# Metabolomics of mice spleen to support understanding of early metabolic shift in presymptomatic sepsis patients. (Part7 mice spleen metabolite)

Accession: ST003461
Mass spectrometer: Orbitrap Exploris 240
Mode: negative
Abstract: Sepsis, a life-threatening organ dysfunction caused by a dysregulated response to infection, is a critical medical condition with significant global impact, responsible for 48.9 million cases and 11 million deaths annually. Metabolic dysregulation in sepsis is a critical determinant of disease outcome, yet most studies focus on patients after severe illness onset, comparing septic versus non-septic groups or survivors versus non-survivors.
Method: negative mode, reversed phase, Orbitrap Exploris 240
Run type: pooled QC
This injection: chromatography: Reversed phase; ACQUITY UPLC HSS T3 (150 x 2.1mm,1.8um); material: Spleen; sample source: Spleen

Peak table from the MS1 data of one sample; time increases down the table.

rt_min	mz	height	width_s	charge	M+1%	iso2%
6.99	396.159	7.1e4	3	-	-	-
7.00	171.066	3.2e5	4	-	-	-
7.00	410.227	2.7e5	3	1	18	-
7.00	442.165	2.3e5	3	1	21	-
7.00	401.222	2.1e5	3	1	20	-
7.00	441.157	2.0e5	5	-	-	-
7.00	431.128	1.5e5	3	-	-	-
7.00	76.166	1.5e5	3	-	-	-
7.00	478.215	1.5e5	3	1	23	-
7.00	468.113	1.4e5	3	-	-	-
7.00	432.135	1.4e5	3	-	-	-
7.00	487.162	1.3e5	3	-	-	-
7.00	478.141	1.2e5	3	-	-	-
7.00	334.177	1.1e5	3	-	-	-
7.00	395.151	1.0e5	3	-	-	-
7.00	471.168	9.8e4	3	-	-	-
7.00	92.920	8.6e4	64	-	-	-
7.00	127.076	8.3e4	3	-	-	-
7.00	199.043	7.4e4	4	-	-	-
7.00	437.162	6.5e4	3	-	-	-
7.00	196.025	6.3e4	3	-	-	-
7.00	427.218	6.2e4	3	-	-	-
7.00	510.151	6.0e4	3	-	-	-
7.00	398.159	5.9e4	3	-	-	-
7.00	556.158	5.9e4	3	-	-	-
7.00	509.162	5.5e4	3	-	-	-
7.02	872.956	3.2e5	3	2	124	-
7.02	350.151	2.4e5	3	1	28	-
7.03	244.985	2.6e5	4	-	-	-
7.03	180.989	1.3e5	4	-	-	-
7.04	376.224	1.7e5	3	1	21	-
7.04	734.850	1.5e5	3	2	84	-
7.04	458.212	7.4e4	3	-	-	-
7.04	303.102	6.4e4	3	-	-	-
7.04	490.218	5.7e4	4	-	-	-
7.05	274.112	2.3e5	3	1	12	-
7.05	146.961	9.1e4	133	-	-	-
7.05	374.210	7.6e4	3	-	-	-
7.05	241.054	5.7e4	3	-	-	-
7.06	557.331	1.9e5	3	-	-	-
7.06	182.989	7.1e4	9	-	-	-
7.07	487.306	7.3e4	3	-	-	-
7.07	514.325	7.3e4	3	-	-	-
7.07	217.108	6.0e4	3	-	-	-
7.07	565.323	6.0e4	2	-	-	-
7.08	285.080	6.4e4	3	-	-	-
7.09	441.309	2.2e5	3	-	-	-
7.09	356.255	2.0e5	5	1	16	-
7.09	596.292	1.5e5	3	-	-	-
7.09	230.986	1.0e5	3	-	-	-
7.09	545.295	9.7e4	3	-	-	-
7.09	518.275	9.0e4	3	-	-	-
7.09	470.249	8.6e4	6	-	-	-
7.09	555.302	8.5e4	3	-	-	-
7.09	255.087	7.0e4	3	-	-	-
7.10	227.093	2.1e5	3	-	-	-
7.10	690.276	8.6e4	3	1	43	-
7.12	261.134	1.7e5	3	-	-	-
7.12	702.347	1.5e5	3	-	-	-
7.12	271.166	1.1e5	3	-	-	-
7.14	279.081	8.3e4	3	-	-	-
7.16	372.214	2.5e5	3	-	-	-
7.16	486.207	1.4e5	3	-	-	-
7.17	571.329	4.6e5	3	1	25	-
7.17	558.351	4.4e5	3	1	30	-
7.17	512.346	3.5e5	3	-	-	-
7.18	157.872	1.3e5	42	-	-	-
7.18	376.224	1.2e5	3	-	-	-
7.18	195.874	6.2e4	16	-	-	-
7.18	102.934	5.7e4	8	-	-	-
7.18	398.191	5.7e4	3	-	-	-
7.19	239.093	2.5e5	3	-	-	-
7.19	155.874	1.8e5	43	-	-	-
7.19	193.877	1.5e5	43	-	-	-
7.20	224.895	1.1e5	19	-	-	-
7.20	248.904	9.4e4	24	-	-	-
7.20	203.886	7.7e4	18	-	-	-
7.21	217.866	3.5e5	22	-	-	-
7.21	127.870	3.4e5	22	-	-	-
7.21	234.924	1.2e5	18	-	-	-
7.21	238.875	8.9e4	18	-	-	-
7.22	213.915	1.5e5	34	-	-	-
7.22	207.837	1.2e5	17	-	-	-
7.22	148.879	9.2e4	18	-	-	-
7.22	219.863	6.7e4	17	-	-	-
7.24	201.889	1.3e5	21	-	-	-
7.24	123.902	9.9e4	12	-	-	-
7.24	157.899	6.6e4	20	-	-	-
7.24	223.902	6.1e4	18	-	-	-
7.24	158.908	5.9e4	18	-	-	-
7.24	129.867	5.9e4	15	-	-	-
7.25	211.098	1.7e5	5	-	-	-
7.25	183.005	1.3e5	4	-	-	-
7.25	149.887	1.3e5	33	-	-	-
7.25	121.029	5.8e4	4	-	-	-
7.27	611.414	4.5e5	3	1	31	-
7.27	301.931	2.4e5	3	-	-	-
7.27	322.941	1.1e5	3	-	-	-
7.27	281.010	1.0e5	3	-	-	-
7.27	289.906	9.7e4	3	-	-	-
7.27	307.968	6.2e4	3	-	-	-
7.27	243.124	6.2e4	3	-	-	-
7.27	249.032	6.1e4	3	-	-	-
7.27	725.408	6.1e4	3	-	-	-
7.27	291.903	6.0e4	3	-	-	-
7.28	299.096	5.9e4	3	-	-	-
7.29	329.927	3.9e5	3	1	21	50
7.29	241.039	2.8e5	3	-	-	-
7.29	482.056	2.3e5	3	-	-	-
7.29	224.027	1.1e5	3	-	-	-
7.29	125.097	1.1e5	3	-	-	-
7.29	332.020	1.1e5	4	-	-	-
7.29	209.079	9.6e4	3	-	-	-
7.29	352.933	9.2e4	3	-	-	-
7.29	225.025	8.6e4	3	-	-	-
7.29	321.991	6.2e4	3	-	-	-
7.29	270.020	5.9e4	3	-	-	-
7.29	337.961	5.8e4	3	-	-	-
7.29	287.023	5.6e4	3	-	-	-
7.30	287.107	1.2e5	3	-	-	-
7.30	155.071	5.8e4	3	-	-	-
7.31	241.119	8.0e4	3	-	-	-
7.32	348.051	1.7e5	3	-	-	-
7.32	338.023	1.6e5	3	-	-	-
7.32	362.031	7.0e4	3	-	-	-
7.33	402.261	2.5e5	3	-	-	-
7.33	356.255	2.2e5	3	1	18	-
7.33	392.232	1.9e5	3	-	-	-
7.33	470.249	1.6e5	3	-	-	-
7.35	145.087	6.5e4	3	-	-	-
7.36	332.183	1.0e5	3	-	-	-
7.36	400.170	8.6e4	3	-	-	-
7.37	214.145	1.8e5	3	-	-	-
7.39	298.214	4.2e5	3	1	16	-
7.39	334.190	4.2e5	3	1	14	31
7.39	253.192	2.4e5	3	-	-	-
7.39	357.196	1.4e5	3	-	-	-
7.40	684.413	3.5e5	3	1	38	-
7.40	241.039	2.4e5	3	-	-	-
7.40	236.096	2.3e5	3	-	-	-
7.40	375.933	1.9e5	3	-	-	-
7.40	224.027	1.2e5	3	-	-	-
7.40	255.062	1.0e5	3	-	-	-
7.41	287.198	2.5e5	3	-	-	-
7.41	225.025	9.0e4	3	-	-	-
7.42	455.324	4.0e5	3	1	27	-
7.42	518.320	3.3e5	3	1	30	-
7.42	514.307	1.3e5	3	1	29	-
7.42	185.082	1.1e5	4	-	-	-
7.43	309.101	4.4e5	3	1	13	-
7.43	554.393	3.5e5	3	1	33	-
7.43	210.077	9.9e4	2	-	-	-
7.46	299.027	1.6e5	5	-	-	-
7.50	201.113	3.8e5	3	-	-	-
7.50	165.979	1.8e5	3	-	-	-
7.51	935.830	5.9e4	3	-	-	-
7.52	168.103	7.5e4	3	-	-	-
7.53	231.103	9.2e4	3	-	-	-
7.54	185.118	8.4e4	3	-	-	-
7.56	228.160	2.0e5	3	-	-	-
7.56	188.951	1.1e5	3	-	-	-
7.56	190.949	7.6e4	3	-	-	-
7.56	144.962	7.6e4	3	-	-	-
7.56	294.065	6.5e4	3	-	-	-
7.59	250.976	2.7e5	3	-	-	-
7.59	134.987	1.6e5	3	-	-	-
7.59	345.156	1.0e5	3	-	-	-
7.59	152.035	9.4e4	3	-	-	-
7.63	309.101	2.8e5	3	1	13	-
7.64	399.977	8.1e4	11	-	-	-
7.64	221.082	7.4e4	3	-	-	-
7.65	682.401	2.4e5	3	1	40	-
7.65	631.404	1.7e5	3	-	-	-
7.65	614.414	1.6e5	3	-	-	-
7.65	604.385	1.4e5	3	-	-	-
7.65	568.408	1.2e5	3	-	-	-
7.65	627.391	9.5e4	3	-	-	-
7.68	299.198	2.7e5	3	-	-	-
7.68	431.229	1.8e5	3	1	24	-
7.68	413.191	7.5e4	3	-	-	-
7.69	215.129	3.2e5	3	-	-	-
7.69	608.809	1.1e5	80	-	-	-
7.70	329.085	9.4e4	3	-	-	-
7.72	387.099	2.0e5	3	-	-	-
7.72	199.134	1.1e5	3	-	-	-
7.72	173.118	8.2e4	7	-	-	-
7.72	377.070	8.0e4	2	-	-	-
7.72	423.076	6.4e4	3	-	-	-
7.73	403.946	3.6e5	4	-	-	-
7.73	405.942	1.7e5	4	-	-	-
7.73	429.051	9.1e4	3	-	-	-
7.73	426.952	8.9e4	3	-	-	-
7.73	223.028	8.9e4	4	-	-	-
7.73	433.104	8.2e4	3	-	-	-
7.73	411.979	8.1e4	3	-	-	-
7.74	281.027	1.6e5	3	-	-	-
7.74	315.058	7.2e4	3	-	-	-
7.76	416.207	9.7e4	3	-	-	-
7.76	426.968	9.2e4	3	-	-	-
7.76	133.907	8.7e4	16	-	-	-
7.76	348.220	5.9e4	3	-	-	-
7.76	462.890	5.5e4	7	-	-	-
7.79	253.145	1.1e5	3	-	-	-
7.79	449.951	8.7e4	3	-	-	-
7.79	676.797	6.8e4	80	-	-	-
7.80	459.980	2.0e5	3	-	-	-
7.81	193.087	8.9e4	3	-	-	-
7.83	381.987	4.5e5	3	-	-	-
7.83	451.970	2.8e5	3	1	22	-
7.83	363.925	2.2e5	3	-	-	-
7.83	370.003	1.7e5	3	-	-	-
7.83	371.958	1.7e5	3	-	-	-
7.83	355.029	1.6e5	3	-	-	-
7.83	427.990	1.5e5	3	-	-	-
7.83	365.922	1.4e5	3	-	-	-
7.83	447.980	1.2e5	3	-	-	-
7.83	377.947	1.2e5	3	-	-	-
7.83	400.972	1.1e5	3	-	-	-
7.83	321.982	1.0e5	3	-	-	-
7.83	484.915	8.4e4	3	-	-	-
7.83	239.060	7.8e4	3	-	-	-
7.83	386.931	7.7e4	3	-	-	-
7.84	102.932	7.8e4	5	-	-	-
7.85	394.890	4.2e5	90	-	-	-
7.85	229.145	1.1e5	3	-	-	-
7.86	316.875	7.3e4	80	-	-	-
7.87	462.878	1.1e5	49	-	-	-
7.87	686.752	9.8e4	29	-	-	-
7.87	223.901	6.5e4	18	-	-	-
7.87	384.935	5.7e4	79	-	-	-
7.88	316.948	1.0e5	85	-	-	-
7.88	384.861	7.8e4	57	-	-	-
7.90	530.867	6.3e4	77	-	-	-
7.91	315.181	9.3e4	3	-	-	-
7.91	459.980	8.3e4	3	-	-	-
7.91	420.251	8.3e4	3	-	-	-
7.92	488.238	3.0e5	3	-	-	-
7.94	275.906	6.7e4	61	-	-	-
7.95	219.951	9.2e4	26	-	-	-
7.96	620.763	1.0e5	84	-	-	-
7.96	223.134	7.7e4	3	-	-	-
7.97	428.070	2.3e5	3	-	-	-
7.97	438.098	1.8e5	3	-	-	-
7.97	418.041	1.3e5	3	-	-	-
7.97	239.067	1.1e5	3	-	-	-
7.97	407.169	9.6e4	3	-	-	-
7.97	211.134	6.3e4	3	-	-	-
7.97	430.066	6.0e4	3	-	-	-
7.97	420.038	5.7e4	3	-	-	-
7.98	180.067	6.2e4	3	-	-	-
7.99	470.838	7.2e4	77	-	-	-
7.99	390.873	5.6e4	17	-	-	-
8.02	239.129	3.0e5	3	-	-	-
8.02	195.139	8.9e4	3	-	-	-
8.03	331.249	2.5e5	3	-	-	-
8.03	473.996	1.6e5	7	1	48	-
8.03	534.781	6.8e4	12	-	-	-
8.03	463.967	6.7e4	8	-	-	-
8.04	223.902	1.0e5	16	-	-	-
8.05	429.988	2.6e5	3	-	-	-
8.05	419.959	2.1e5	3	-	-	-
8.05	542.822	9.2e4	76	-	-	-
8.06	243.160	1.8e5	3	-	-	-
8.06	474.835	1.3e5	85	-	-	-
8.07	143.935	1.5e5	63	-	-	-
8.07	622.761	5.8e4	73	-	-	-
8.09	435.206	1.0e5	3	-	-	-
8.09	682.150	1.0e5	3	-	-	-
8.09	601.323	1.0e5	3	-	-	-
8.09	646.189	8.7e4	3	-	-	-
8.09	219.951	8.6e4	10	-	-	-
8.09	183.856	8.1e4	15	-	-	-
8.09	658.173	7.2e4	3	-	-	-
8.09	446.161	5.9e4	25	-	-	-
8.11	390.044	3.3e5	3	-	-	-
8.11	380.015	2.7e5	3	-	-	-
8.11	344.038	1.6e5	3	-	-	-
8.11	334.010	1.6e5	3	-	-	-
8.11	346.054	1.4e5	3	-	-	-
8.11	227.165	1.3e5	3	-	-	-
8.11	443.831	1.1e5	79	-	-	-
8.11	362.049	1.1e5	3	-	-	-
8.11	382.012	9.9e4	3	-	-	-
8.11	394.085	9.0e4	3	-	-	-
8.11	369.986	6.6e4	3	-	-	-
8.13	336.026	1.2e5	3	-	-	-
8.13	411.881	6.0e4	7	-	-	-
8.14	411.305	8.8e4	3	-	-	-
8.15	151.884	6.4e4	61	-	-	-
8.17	396.891	9.0e4	80	-	-	-
8.19	792.690	1.0e5	71	-	-	-
8.19	174.926	5.6e4	22	-	-	-
8.21	618.764	1.9e5	76	1	29	-
8.21	404.846	1.5e5	80	-	-	-
8.22	133.907	1.5e5	24	-	-	-
8.22	242.082	6.1e4	3	-	-	-
8.24	194.082	3.0e5	3	-	-	-
8.24	102.934	8.2e4	75	-	-	-
8.24	170.910	5.6e4	50	-	-	-
8.25	223.901	1.1e5	26	-	-	-
8.25	446.906	6.2e4	65	-	-	-
8.26	197.902	5.7e4	46	-	-	-
8.27	185.845	1.1e5	67	-	-	-
8.27	592.836	8.0e4	16	-	-	-
8.27	216.883	6.2e4	39	-	-	-
8.28	470.979	2.8e5	3	-	-	-
8.28	456.006	2.1e5	3	1	22	-
8.28	183.848	1.9e5	50	-	-	-
8.28	525.989	1.3e5	3	-	-	-
8.28	524.849	1.1e5	58	-	-	-
8.28	462.805	8.5e4	59	-	-	-
8.28	444.022	6.4e4	3	-	-	-
8.28	451.967	6.1e4	3	-	-	-
8.28	437.943	5.9e4	3	-	-	-
8.28	189.858	5.9e4	48	-	-	-
8.28	589.762	5.7e4	69	-	-	-
8.28	514.894	5.4e4	16	-	-	-
8.29	476.776	1.5e5	105	-	-	-
8.29	688.753	6.6e4	69	-	-	-
8.29	476.831	5.8e4	57	-	-	-
8.31	297.827	6.3e4	69	-	-	-
8.31	439.889	5.8e4	75	-	-	-
8.31	754.739	5.6e4	28	-	-	-
8.35	488.829	7.8e4	60	-	-	-
8.35	219.845	5.6e4	57	-	-	-
8.36	289.934	2.3e5	52	-	-	-
8.36	186.904	1.8e5	6	-	-	-
8.36	180.906	8.1e4	48	-	-	-
8.36	193.857	6.9e4	50	-	-	-
8.36	302.912	6.3e4	42	-	-	-
8.36	190.934	6.2e4	57	-	-	-
8.36	312.836	6.0e4	9	-	-	-
8.36	174.926	5.8e4	9	-	-	-
8.36	161.894	5.5e4	44	-	-	-
8.38	158.908	2.2e5	56	-	-	-
8.38	316.801	6.3e4	25	-	-	-
8.39	213.915	4.2e5	63	-	-	-
8.40	271.929	8.0e4	58	-	-	-
8.40	220.896	7.8e4	39	-	-	-
8.40	473.836	7.4e4	81	-	-	-
8.40	453.787	6.5e4	51	-	-	-
8.40	178.911	6.0e4	47	-	-	-
8.41	343.260	3.2e5	3	1	23	-
8.41	146.931	6.6e4	63	-	-	-
8.42	219.951	9.5e4	21	-	-	-
8.42	281.903	7.2e4	48	-	-	-
8.42	209.923	6.7e4	22	-	-	-
8.43	328.213	1.7e5	3	-	-	-
8.43	286.052	1.0e5	3	-	-	-
8.43	222.950	8.2e4	57	-	-	-
8.46	670.780	6.6e4	60	-	-	-
8.47	192.993	3.7e5	63	-	-	-
8.47	299.234	8.5e4	3	-	-	-
8.48	239.067	3.5e5	3	1	11	-
8.48	235.858	6.8e4	30	-	-	-
8.49	203.906	2.5e5	71	-	-	-
8.50	387.287	6.3e4	4	-	-	-
8.51	207.837	3.3e5	48	-	-	-
8.51	203.886	2.9e5	55	-	-	-
8.51	142.914	2.7e5	29	-	-	-
8.51	119.908	2.6e5	60	-	-	-
8.51	157.899	2.2e5	57	-	-	-
8.51	333.135	1.9e5	3	-	-	-
8.51	350.125	1.4e5	3	-	-	-
8.51	91.912	1.4e5	58	-	-	-
8.51	238.937	1.4e5	52	-	-	-
8.51	214.867	1.3e5	45	-	-	-
8.51	293.885	1.2e5	50	-	-	-
8.51	163.897	1.2e5	20	-	-	-
8.51	123.878	1.0e5	46	-	-	-
8.51	145.924	9.2e4	26	-	-	-
8.51	242.887	8.9e4	53	-	-	-
8.51	121.905	8.4e4	4	-	-	-
8.51	191.860	7.5e4	41	-	-	-
8.51	517.968	7.3e4	3	-	-	-
8.51	184.856	5.9e4	36	-	-	-
8.52	201.889	4.1e5	58	-	-	-
8.52	238.875	3.6e5	52	-	-	-
8.52	205.840	3.2e5	50	-	-	-
8.52	252.916	1.9e5	52	-	-	-
8.52	163.847	1.4e5	39	-	-	-
8.52	240.872	1.3e5	52	-	-	-
8.52	161.850	1.2e5	39	-	-	-
8.52	223.901	1.1e5	10	-	-	-
8.52	230.843	1.1e5	40	-	-	-
8.52	401.123	1.0e5	3	-	-	-
8.52	269.877	6.4e4	22	-	-	-
8.52	83.931	5.8e4	50	-	-	-
8.53	226.892	1.7e5	53	-	-	-
8.53	176.909	1.0e5	55	-	-	-
8.54	656.715	8.9e4	19	-	-	-
8.54	164.836	5.8e4	46	-	-	-
8.56	234.924	4.7e5	57	-	-	-
8.56	243.890	1.8e5	65	-	-	-
8.56	150.876	1.4e5	50	-	-	-
8.56	602.793	9.4e4	61	-	-	-
8.56	228.908	7.6e4	56	-	-	-
8.56	210.867	5.4e4	60	-	-	-
8.57	365.140	1.4e5	8	-	-	-
8.57	382.131	6.1e4	8	-	-	-
